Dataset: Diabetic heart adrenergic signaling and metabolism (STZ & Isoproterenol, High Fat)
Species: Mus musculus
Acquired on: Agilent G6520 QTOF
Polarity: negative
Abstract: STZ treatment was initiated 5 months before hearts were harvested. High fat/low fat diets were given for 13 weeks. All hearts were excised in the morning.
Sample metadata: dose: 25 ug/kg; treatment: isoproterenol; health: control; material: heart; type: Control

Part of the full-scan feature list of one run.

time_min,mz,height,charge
28.55,785.473,1.1e3,-
28.57,369.222,1.3e3,-
28.57,443.220,1.1e3,-
28.58,697.145,2.7e3,-
28.58,991.916,8.6e2,-
28.60,700.463,1.3e3,-
28.63,696.149,2.6e3,-
28.63,822.511,1.0e3,-
28.65,809.495,1.4e3,-
28.65,872.533,1.3e3,-
28.65,822.521,1.1e3,-
28.65,674.458,8.7e2,-
28.67,991.920,9.2e2,-
28.73,660.174,1.8e3,-
28.73,808.501,1.6e3,-
28.73,285.084,9.6e2,-
28.75,698.147,1.3e3,1
28.77,971.470,1.1e3,-
28.78,659.172,3.2e3,-
28.78,661.172,1.0e3,-
28.78,701.462,8.6e2,-
28.83,810.489,1.4e3,1
28.83,938.963,9.0e2,-
28.87,709.199,1.5e3,1
28.87,673.225,1.1e3,1
28.92,809.497,1.2e3,-
28.92,327.215,9.7e2,-
28.93,280.969,8.4e2,-
28.96,461.233,1.5e3,-
28.98,913.534,2.7e3,-
28.98,847.525,8.8e2,-
29.00,946.463,9.3e2,-
29.03,923.470,2.7e3,1
29.06,799.516,1.2e3,-
29.08,945.470,1.7e3,-
29.08,461.730,9.3e2,-
29.10,770.497,8.1e2,-
29.11,758.535,1.2e3,-
29.11,890.521,1.0e3,-
29.15,890.511,9.2e2,-
29.16,621.277,1.1e3,-
29.16,482.235,1.1e3,-
29.16,422.211,8.9e2,-
29.16,965.469,8.8e2,-
29.16,914.533,8.0e2,-
29.18,761.501,4.2e3,-
29.20,847.530,9.7e2,-
29.21,603.937,1.0e3,-
29.21,637.183,1.0e3,-
29.21,248.963,9.6e2,-
29.21,285.085,9.1e2,-
29.23,889.525,2.2e3,-
29.25,943.471,3.0e3,-
29.26,967.510,2.0e3,1
29.28,907.496,3.6e3,-
29.30,989.485,1.1e3,-
29.30,946.472,8.5e2,-
29.33,227.187,1.1e3,-
29.33,285.083,8.6e2,-
29.35,732.501,8.4e2,1
29.36,908.500,2.1e3,-
29.40,330.274,9.3e2,-
29.40,750.489,9.0e2,-
29.43,674.459,9.6e2,-
29.46,257.911,1.2e3,-
29.48,599.210,1.4e3,-
29.50,944.475,1.8e3,-
29.51,329.271,2.6e3,-
29.53,389.290,1.5e3,-
29.56,138.932,8.9e2,-
29.59,275.091,8.7e2,-
29.63,808.525,8.5e2,-
29.64,603.935,1.2e3,-
29.64,600.212,9.7e2,-
29.64,732.502,9.4e2,-
29.64,285.086,9.3e2,-
29.68,600.207,9.8e2,-
29.68,256.221,9.4e2,-
29.69,232.910,1.0e3,-
29.69,257.912,9.9e2,-
29.71,285.081,8.5e2,-
29.73,833.251,1.1e3,-
29.78,804.458,9.6e2,-
29.79,832.252,1.8e3,-
29.79,779.462,1.0e3,-
29.79,860.508,1.0e3,-
29.81,430.953,9.9e2,-
29.81,796.276,9.3e2,-
29.81,866.545,8.8e2,1
29.81,329.267,8.3e2,-
29.83,750.486,9.5e2,-
29.84,289.041,9.7e2,-
29.89,872.544,1.4e3,-
29.91,857.480,2.4e3,-
29.91,259.908,8.8e2,-
29.93,309.207,1.1e3,-
29.93,832.537,1.1e3,-
29.96,872.525,1.4e3,-
29.96,465.106,1.3e3,-
29.99,600.205,1.1e3,-
